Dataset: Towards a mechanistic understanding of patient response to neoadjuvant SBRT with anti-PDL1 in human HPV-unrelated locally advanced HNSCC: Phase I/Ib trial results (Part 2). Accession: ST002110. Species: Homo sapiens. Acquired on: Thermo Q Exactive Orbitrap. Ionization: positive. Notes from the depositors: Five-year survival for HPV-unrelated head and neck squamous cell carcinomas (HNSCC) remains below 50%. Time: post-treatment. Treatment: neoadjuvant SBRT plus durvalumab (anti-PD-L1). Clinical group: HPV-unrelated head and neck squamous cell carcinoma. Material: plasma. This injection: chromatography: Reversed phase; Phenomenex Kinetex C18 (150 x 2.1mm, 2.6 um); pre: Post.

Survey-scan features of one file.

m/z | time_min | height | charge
150.066 | 3.32 | 3.5e3 | -
111.055 | 3.32 | 3.4e3 | -
177.077 | 3.32 | 3.1e3 | -
126.066 | 3.32 | 2.9e3 | -
148.935 | 3.32 | 2.7e3 | -
193.108 | 3.32 | 2.5e3 | -
224.988 | 3.32 | 2.4e3 | -
151.097 | 3.32 | 2.1e3 | -
177.113 | 3.32 | 1.9e3 | -
123.066 | 3.32 | 1.5e3 | -
81.045 | 3.32 | 1.5e5 | 1
140.082 | 3.32 | 9.3e4 | 1
113.071 | 3.32 | 9.2e4 | 1
99.055 | 3.32 | 5.0e4 | 1
100.063 | 3.32 | 3.6e4 | -
95.060 | 3.32 | 3.3e4 | 1
85.040 | 3.32 | 3.1e4 | -
98.071 | 3.32 | 2.1e4 | -
71.060 | 3.32 | 1.9e4 | -
72.068 | 3.32 | 1.3e4 | -
72.044 | 3.32 | 1.0e4 | -
68.050 | 3.32 | 8.7e3 | -
85.084 | 3.32 | 8.4e3 | -
120.055 | 3.32 | 8.3e3 | -
117.066 | 3.32 | 7.5e3 | -
82.065 | 3.32 | 7.4e3 | -
76.039 | 3.32 | 6.4e3 | -
98.047 | 3.32 | 6.0e3 | -
107.060 | 3.32 | 5.6e3 | -
96.056 | 3.32 | 5.2e3 | -
109.076 | 3.32 | 4.8e3 | -
75.055 | 3.32 | 4.3e3 | -
85.076 | 3.32 | 4.3e3 | -
159.076 | 3.32 | 4.3e3 | -
115.087 | 3.32 | 3.9e3 | -
96.068 | 3.32 | 3.2e3 | -
141.066 | 3.32 | 3.1e3 | -
110.522 | 3.32 | 2.8e3 | -
82.052 | 3.32 | 2.7e3 | -
112.063 | 3.32 | 2.6e3 | -
115.050 | 3.32 | 2.5e3 | -
86.060 | 3.32 | 2.4e3 | -
103.075 | 3.32 | 2.4e3 | -
205.108 | 3.32 | 1.9e3 | -
336.326 | 3.32 | 1.4e3 | -
90.091 | 3.32 | 1.4e3 | -
144.138 | 3.32 | 1.2e3 | -
84.057 | 3.33 | 1.3e4 | -
122.924 | 3.33 | 7.8e3 | -
107.967 | 3.33 | 6.0e3 | -
100.039 | 3.33 | 5.7e3 | -
123.941 | 3.33 | 5.5e3 | -
127.086 | 3.33 | 4.1e3 | -
866.539 | 3.33 | 4.0e3 | -
106.951 | 3.33 | 3.0e3 | -
785.084 | 3.33 | 2.9e3 | -
727.565 | 3.33 | 2.8e3 | -
172.103 | 3.33 | 2.4e3 | -
116.082 | 3.33 | 2.3e3 | -
752.556 | 3.33 | 2.2e3 | -
797.083 | 3.33 | 2.1e3 | -
151.123 | 3.33 | 2.0e3 | -
195.993 | 3.33 | 1.8e3 | -
781.616 | 3.33 | 1.7e3 | -
182.985 | 3.34 | 9.7e3 | -
429.372 | 3.34 | 4.8e3 | -
132.035 | 3.34 | 4.8e3 | -
90.507 | 3.34 | 4.6e3 | -
786.656 | 3.34 | 4.0e3 | -
783.068 | 3.34 | 3.1e3 | -
153.090 | 3.34 | 3.1e3 | -
783.515 | 3.34 | 2.0e3 | -
252.195 | 3.34 | 1.5e3 | -
122.071 | 3.35 | 2.1e4 | -
136.087 | 3.35 | 1.4e4 | -
134.071 | 3.35 | 7.2e3 | -
200.093 | 3.35 | 5.1e3 | -
165.077 | 3.35 | 4.5e3 | -
218.103 | 3.35 | 4.2e3 | -
163.001 | 3.35 | 3.8e3 | -
123.055 | 3.35 | 3.8e3 | -
202.109 | 3.35 | 3.2e3 | -
150.103 | 3.35 | 2.8e3 | -
770.061 | 3.35 | 2.8e3 | -
771.572 | 3.35 | 2.3e3 | -
112.021 | 3.35 | 2.3e3 | -
754.059 | 3.35 | 2.2e3 | -
139.050 | 3.35 | 1.7e3 | -
164.143 | 3.35 | 1.7e3 | -
782.060 | 3.36 | 2.5e3 | -
214.253 | 3.36 | 1.7e3 | -
105.953 | 3.37 | 6.5e4 | -
366.373 | 3.37 | 3.0e4 | 1
838.509 | 3.37 | 1.0e4 | 1
141.102 | 3.37 | 5.0e3 | -
262.180 | 3.37 | 4.8e3 | -
179.933 | 3.37 | 4.2e3 | -
864.524 | 3.37 | 3.9e3 | 1
368.425 | 3.37 | 3.5e3 | -
468.420 | 3.37 | 3.2e3 | -
778.535 | 3.37 | 3.2e3 | -
725.529 | 3.37 | 3.2e3 | -
196.865 | 3.37 | 2.6e3 | -
89.507 | 3.37 | 2.5e3 | -
809.649 | 3.37 | 2.5e3 | -
740.521 | 3.37 | 2.5e3 | -
91.504 | 3.37 | 2.4e3 | -
226.951 | 3.37 | 2.1e3 | -
212.201 | 3.37 | 2.1e3 | -
215.125 | 3.37 | 2.1e3 | -
258.980 | 3.37 | 1.9e3 | -
837.619 | 3.37 | 1.9e3 | -
757.621 | 3.37 | 1.8e3 | -
190.901 | 3.37 | 1.8e3 | -
196.017 | 3.37 | 1.8e3 | -
776.557 | 3.37 | 1.7e3 | -
443.334 | 3.37 | 1.5e3 | -
200.996 | 3.37 | 1.4e3 | -
80.948 | 3.37 | 1.3e5 | -
121.974 | 3.37 | 7.0e4 | -
82.945 | 3.37 | 4.9e4 | -
102.074 | 3.37 | 3.1e4 | -
110.020 | 3.37 | 2.9e4 | -
90.977 | 3.37 | 2.7e4 | -
123.971 | 3.37 | 1.8e4 | -
236.998 | 3.37 | 1.1e4 | -
138.906 | 3.37 | 9.5e3 | -
140.904 | 3.37 | 5.8e3 | -
203.933 | 3.37 | 5.2e3 | -
143.118 | 3.37 | 4.6e3 | -
198.862 | 3.37 | 3.8e3 | -
216.923 | 3.37 | 2.9e3 | -
282.168 | 3.37 | 2.6e3 | -
790.535 | 3.37 | 2.1e3 | -
631.803 | 3.37 | 1.8e3 | -
72.081 | 3.37 | 1.7e3 | -
706.585 | 3.38 | 1.5e3 | -
284.294 | 3.39 | 5.0e3 | -
748.526 | 3.39 | 1.6e3 | -
158.964 | 3.40 | 4.7e3 | -
162.907 | 3.40 | 4.0e3 | -
79.021 | 3.40 | 3.2e3 | -
125.084 | 3.40 | 2.9e3 | -
175.954 | 3.40 | 1.9e3 | -
185.988 | 3.40 | 1.7e3 | -
79.042 | 3.40 | 1.6e3 | -
87.100 | 3.40 | 1.4e3 | -
81.045 | 3.41 | 7.7e4 | -
99.055 | 3.41 | 2.9e4 | -
98.071 | 3.41 | 1.2e4 | -
71.060 | 3.41 | 1.2e4 | -
213.983 | 3.41 | 5.8e3 | -
160.996 | 3.41 | 4.2e3 | -
112.519 | 3.41 | 2.9e3 | -
764.554 | 3.41 | 2.1e3 | -
180.138 | 3.41 | 1.8e3 | -
140.082 | 3.42 | 5.3e4 | -
310.310 | 3.42 | 4.1e4 | 1
179.093 | 3.42 | 2.5e4 | -
163.098 | 3.42 | 2.0e4 | -
122.071 | 3.42 | 1.6e4 | -
137.082 | 3.42 | 5.2e3 | -
134.071 | 3.42 | 4.9e3 | -
359.240 | 3.42 | 4.7e3 | -
113.017 | 3.42 | 4.0e3 | -
175.098 | 3.42 | 3.8e3 | -
112.896 | 3.42 | 3.3e3 | -
174.090 | 3.42 | 3.1e3 | -
746.509 | 3.42 | 2.9e3 | -
375.214 | 3.42 | 2.5e3 | -
129.102 | 3.42 | 1.3e3 | -
124.087 | 3.43 | 3.1e5 | 1
103.955 | 3.43 | 1.5e5 | 1
147.977 | 3.43 | 1.5e4 | -
84.057 | 3.43 | 1.2e4 | -
281.165 | 3.43 | 1.2e4 | -
158.998 | 3.43 | 9.7e3 | -
79.990 | 3.43 | 8.6e3 | -
158.154 | 3.43 | 6.3e3 | -
250.177 | 3.43 | 3.4e3 | -
770.602 | 3.43 | 2.6e3 | -
268.263 | 3.43 | 2.4e3 | -
231.251 | 3.43 | 2.0e3 | -
104.107 | 3.43 | 2.0e4 | -
128.107 | 3.43 | 4.8e3 | -
240.232 | 3.43 | 3.3e3 | -
171.943 | 3.43 | 2.3e3 | -
214.180 | 3.43 | 2.3e3 | -
227.154 | 3.43 | 2.2e3 | -
78.031 | 3.43 | 1.6e3 | -
120.025 | 3.44 | 3.8e3 | -
272.258 | 3.44 | 2.1e3 | -
222.052 | 3.44 | 1.7e3 | -
106.957 | 3.44 | 1.6e3 | -
274.274 | 3.44 | 1.5e3 | -
254.190 | 3.45 | 2.0e3 | -
121.023 | 3.46 | 1.8e3 | -
188.979 | 3.46 | 1.5e3 | -
111.522 | 3.47 | 5.6e3 | -
125.107 | 3.47 | 1.5e3 | -
638.336 | 3.48 | 2.2e4 | 1
621.310 | 3.48 | 1.7e4 | 1
643.292 | 3.48 | 1.4e4 | -
724.258 | 3.48 | 9.4e3 | -
726.258 | 3.48 | 6.1e3 | -
296.295 | 3.49 | 3.3e4 | 1
666.368 | 3.49 | 2.4e4 | 1
659.265 | 3.49 | 4.8e3 | -
744.556 | 3.49 | 1.5e3 | -
81.045 | 3.49 | 7.8e4 | 1
140.082 | 3.49 | 7.0e4 | -
99.055 | 3.49 | 2.9e4 | -
163.098 | 3.49 | 2.7e4 | -
122.071 | 3.49 | 2.7e4 | -
100.063 | 3.49 | 1.3e4 | -
85.040 | 3.49 | 1.3e4 | -
71.060 | 3.49 | 1.1e4 | -
110.071 | 3.49 | 8.9e3 | -
152.082 | 3.49 | 7.8e3 | -
165.077 | 3.49 | 5.4e3 | -
135.066 | 3.49 | 5.4e3 | -
202.109 | 3.49 | 4.1e3 | -
68.050 | 3.49 | 3.7e3 | -
148.987 | 3.49 | 1.9e3 | -
172.103 | 3.49 | 1.5e3 | -
159.067 | 3.49 | 1.3e3 | -
113.107 | 3.49 | 1.2e3 | -
179.093 | 3.50 | 2.7e4 | -
336.326 | 3.50 | 1.5e4 | 1
226.035 | 3.50 | 3.0e3 | -
550.628 | 3.50 | 1.9e3 | -
103.955 | 3.51 | 1.2e5 | -
369.351 | 3.51 | 4.5e4 | 1
104.107 | 3.51 | 2.0e4 | -
84.057 | 3.51 | 1.0e4 | -
733.557 | 3.51 | 3.4e3 | -
268.263 | 3.51 | 2.8e3 | -
226.159 | 3.51 | 2.1e3 | -
790.620 | 3.51 | 1.6e3 | -
137.107 | 3.51 | 1.6e3 | -
745.590 | 3.51 | 1.5e3 | -
112.112 | 3.51 | 1.4e3 | -
135.084 | 3.52 | 4.7e3 | -
795.608 | 3.52 | 3.5e3 | -
824.555 | 3.52 | 2.8e3 | -
137.096 | 3.52 | 2.6e3 | -
228.232 | 3.52 | 2.3e3 | -
115.095 | 3.52 | 2.2e3 | -
256.263 | 3.52 | 2.2e3 | -
144.138 | 3.52 | 2.2e3 | -
285.334 | 3.52 | 1.9e3 | -
91.505 | 3.52 | 1.4e3 | -
797.528 | 3.54 | 4.9e3 | -
837.619 | 3.54 | 2.0e3 | -
773.588 | 3.54 | 1.5e3 | -
138.091 | 3.54 | 1.3e3 | -
111.522 | 3.54 | 4.5e3 | -
160.074 | 3.55 | 4.6e3 | -
214.180 | 3.55 | 2.3e3 | -
112.519 | 3.55 | 1.9e3 | -
179.093 | 3.56 | 3.1e4 | -
133.063 | 3.56 | 3.1e3 | -
140.011 | 3.56 | 1.8e3 | -
443.334 | 3.56 | 1.8e3 | -
152.047 | 3.56 | 1.6e3 | -
631.803 | 3.56 | 1.6e3 | -
610.184 | 3.57 | 4.5e4 | 1
105.953 | 3.57 | 4.4e4 | -
239.118 | 3.57 | 3.2e4 | -
171.100 | 3.57 | 2.6e4 | -
136.022 | 3.57 | 2.4e4 | -
84.057 | 3.57 | 1.2e4 | -
102.068 | 3.57 | 6.1e3 | -
244.190 | 3.57 | 5.0e3 | -
233.111 | 3.57 | 4.9e3 | -
200.070 | 3.57 | 4.0e3 | -
94.052 | 3.57 | 2.8e3 | -
163.001 | 3.57 | 2.8e3 | -
261.131 | 3.57 | 2.7e3 | -
135.117 | 3.57 | 2.3e3 | -
252.174 | 3.57 | 2.2e3 | -
107.070 | 3.57 | 2.2e3 | -
550.628 | 3.57 | 2.1e3 | -
771.069 | 3.57 | 2.1e3 | -
229.199 | 3.57 | 1.9e3 | -
116.071 | 3.57 | 1.7e3 | -
230.140 | 3.57 | 1.6e3 | -
167.101 | 3.57 | 1.6e3 | -
207.124 | 3.57 | 1.3e3 | -
198.149 | 3.57 | 1.3e3 | -
468.420 | 3.57 | 1.2e3 | -
81.045 | 3.58 | 9.2e4 | -
113.071 | 3.58 | 7.0e4 | 1
99.055 | 3.58 | 2.5e4 | -
100.063 | 3.58 | 2.0e4 | -
85.040 | 3.58 | 1.9e4 | -
98.071 | 3.58 | 1.6e4 | -
71.060 | 3.58 | 1.3e4 | -
149.082 | 3.58 | 7.7e3 | -
120.056 | 3.58 | 6.2e3 | -
100.039 | 3.58 | 5.0e3 | -
107.060 | 3.58 | 4.1e3 | -
172.152 | 3.58 | 3.3e3 | -
751.546 | 3.58 | 3.1e3 | -
139.074 | 3.58 | 2.4e3 | -
82.052 | 3.58 | 2.1e3 | -
364.357 | 3.58 | 2.0e3 | -
766.537 | 3.58 | 2.0e3 | -
106.950 | 3.58 | 1.9e3 | -
394.353 | 3.58 | 1.7e3 | -
508.376 | 3.58 | 1.4e3 | -
820.620 | 3.58 | 1.2e3 | -
84.064 | 3.59 | 7.2e4 | -
114.091 | 3.59 | 2.3e4 | -
138.066 | 3.59 | 1.6e4 | -
108.056 | 3.59 | 7.5e3 | -
72.044 | 3.59 | 6.1e3 | -
109.076 | 3.59 | 5.7e3 | -
90.507 | 3.59 | 4.9e3 | -
68.050 | 3.59 | 4.9e3 | -
85.076 | 3.59 | 4.3e3 | -
132.035 | 3.59 | 4.1e3 | -
121.063 | 3.59 | 3.7e3 | -
76.039 | 3.59 | 3.4e3 | -
150.103 | 3.59 | 2.8e3 | -
70.065 | 3.59 | 2.3e3 | -
125.107 | 3.59 | 2.3e3 | -
139.050 | 3.59 | 2.3e3 | -
112.021 | 3.59 | 2.2e3 | -
184.112 | 3.59 | 2.1e3 | -
526.377 | 3.59 | 2.0e3 | -
91.006 | 3.59 | 1.9e3 | -
178.159 | 3.59 | 1.8e3 | -
272.258 | 3.59 | 1.8e3 | -
140.107 | 3.59 | 1.8e3 | -
118.086 | 3.60 | 4.3e4 | -
100.076 | 3.60 | 3.0e4 | -
88.076 | 3.60 | 1.4e4 | -
215.983 | 3.60 | 1.2e4 | -
104.107 | 3.60 | 8.8e3 | -
79.990 | 3.60 | 7.1e3 | -
140.996 | 3.60 | 3.0e3 | -
227.154 | 3.60 | 2.5e3 | -
137.025 | 3.60 | 2.5e3 | -
299.110 | 3.60 | 2.4e3 | -
103.075 | 3.60 | 2.1e3 | -
343.285 | 3.60 | 2.0e3 | -
212.201 | 3.60 | 1.7e3 | -
438.379 | 3.60 | 1.7e3 | -
86.060 | 3.60 | 1.5e3 | -
340.348 | 3.60 | 1.5e3 | -
213.146 | 3.60 | 1.0e4 | -
863.628 | 3.60 | 4.2e3 | -
142.123 | 3.60 | 3.0e3 | -
543.325 | 3.60 | 2.7e3 | -
796.075 | 3.60 | 2.6e3 | -
282.168 | 3.60 | 2.3e3 | -
797.587 | 3.60 | 2.3e3 | -
757.621 | 3.60 | 2.1e3 | -
93.057 | 3.60 | 2.1e3 | -
172.103 | 3.60 | 2.0e3 | -
252.196 | 3.60 | 1.8e3 | -
184.069 | 3.60 | 1.5e3 | -
550.386 | 3.60 | 1.4e3 | -
140.082 | 3.61 | 9.6e4 | 1
163.098 | 3.61 | 2.7e4 | 1
136.087 | 3.61 | 2.1e4 | -
161.082 | 3.61 | 1.7e4 | -
124.051 | 3.61 | 1.3e4 | -
137.082 | 3.61 | 1.2e4 | -
165.077 | 3.61 | 6.6e3 | -
134.071 | 3.61 | 6.5e3 | -
135.079 | 3.61 | 5.9e3 | -
147.066 | 3.61 | 5.8e3 | -
96.056 | 3.61 | 5.4e3 | -
218.103 | 3.61 | 5.4e3 | -
177.077 | 3.61 | 4.7e3 | -
154.097 | 3.61 | 4.4e3 | -
117.066 | 3.61 | 4.3e3 | -
96.068 | 3.61 | 4.2e3 | -
150.066 | 3.61 | 3.7e3 | -
180.096 | 3.61 | 3.5e3 | -
75.055 | 3.61 | 3.4e3 | -
126.066 | 3.61 | 3.4e3 | -
177.113 | 3.61 | 3.0e3 | -
176.093 | 3.61 | 2.8e3 | -
185.989 | 3.61 | 1.7e3 | -
100.063 | 3.63 | 2.3e4 | -
862.625 | 3.63 | 8.2e3 | -
174.957 | 3.63 | 6.1e3 | -
884.607 | 3.63 | 4.8e3 | 1
557.094 | 3.64 | 1.7e4 | 1
199.180 | 3.64 | 3.3e3 | -
176.953 | 3.64 | 3.2e3 | -
219.976 | 3.64 | 2.9e3 | -
112.021 | 3.64 | 2.6e3 | -
121.023 | 3.64 | 2.0e3 | -
774.541 | 3.64 | 1.5e3 | -
115.095 | 3.64 | 1.4e3 | -
536.165 | 3.65 | 2.8e4 | 1
